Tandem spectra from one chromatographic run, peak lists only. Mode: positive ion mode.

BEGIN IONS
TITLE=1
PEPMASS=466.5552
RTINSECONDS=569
96.063 79
119.080 79
162.137 84
194.932 81
214.257 81
219.017 86
262.924 89
408.769 100
410.271 89
412.273 95
434.414 89
445.224 84
463.307 84
464.387 82
END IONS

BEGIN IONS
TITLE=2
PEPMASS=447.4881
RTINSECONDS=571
123.079 52
138.139 53
222.169 63
241.029 51
249.199 62
279.102 55
279.162 51
311.244 53
321.330 87
334.715 63
359.247 69
377.386 75
440.830 55
444.458 100
END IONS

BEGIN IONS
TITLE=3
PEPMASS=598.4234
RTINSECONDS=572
226.951 62
252.272 50
288.926 47
427.312 51
532.741 50
575.466 49
588.401 51
595.367 55
595.468 59
595.513 66
595.553 52
596.397 79
596.435 100
596.670 49
END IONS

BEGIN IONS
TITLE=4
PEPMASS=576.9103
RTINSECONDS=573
188.094 31
217.130 35
226.951 51
276.286 34
314.249 32
345.136 32
441.904 38
508.445 36
562.522 36
573.444 100
573.902 66
574.434 34
574.474 54
575.403 37
END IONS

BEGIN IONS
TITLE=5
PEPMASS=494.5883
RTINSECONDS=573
223.235 56
226.953 80
288.919 79
387.250 58
399.717 58
425.392 64
426.389 68
440.737 63
452.519 66
453.790 80
457.239 58
487.823 59
491.473 100
492.399 58
END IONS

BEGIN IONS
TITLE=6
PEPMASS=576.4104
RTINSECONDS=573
271.080 33
281.067 34
298.174 36
407.374 36
500.129 36
508.438 34
545.393 34
556.394 40
573.464 100
573.905 67
574.362 36
574.431 62
574.517 58
574.548 36
END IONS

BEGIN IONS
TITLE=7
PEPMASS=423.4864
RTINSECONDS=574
139.998 63
168.080 72
259.168 68
262.895 65
275.126 89
287.962 74
321.324 66
353.388 100
361.846 71
365.239 69
407.325 63
410.279 68
421.314 66
421.395 72
END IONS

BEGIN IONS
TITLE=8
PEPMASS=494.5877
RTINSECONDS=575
105.069 27
131.044 26
213.143 24
226.951 82
268.863 28
288.920 25
321.338 32
375.400 25
425.382 100
426.391 35
481.780 26
492.450 38
492.458 33
492.546 47
END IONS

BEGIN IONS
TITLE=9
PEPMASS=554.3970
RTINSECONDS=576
125.163 50
174.109 55
254.148 53
295.940 50
364.745 55
418.243 52
543.382 54
543.884 81
551.256 58
551.430 100
551.487 72
551.618 59
551.892 82
552.387 63
END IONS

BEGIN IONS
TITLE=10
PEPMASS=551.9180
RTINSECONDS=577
114.054 51
233.159 53
261.065 49
296.338 46
298.249 49
300.129 53
364.201 51
385.735 54
417.731 47
424.006 48
543.885 51
549.493 100
549.841 51
550.303 48
END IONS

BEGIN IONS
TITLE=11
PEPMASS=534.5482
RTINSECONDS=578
110.080 16
165.136 14
166.146 16
264.274 17
269.197 13
436.268 12
447.211 12
468.407 13
531.462 22
532.358 100
532.417 14
532.427 16
532.448 25
532.861 57
END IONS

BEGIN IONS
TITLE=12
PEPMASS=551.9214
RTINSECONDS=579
95.082 63
105.070 63
168.072 55
183.059 63
214.152 61
251.088 66
258.144 67
361.253 57
418.256 59
536.510 57
543.378 100
543.870 63
548.466 65
549.494 74
END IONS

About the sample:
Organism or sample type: Cyanobacteria
Mass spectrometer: maXis
Preparation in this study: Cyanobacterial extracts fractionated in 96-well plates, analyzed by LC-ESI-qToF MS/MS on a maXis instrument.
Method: LC-ESI-qToF MS/MS, maXis
Dataset: Cyanobacteria
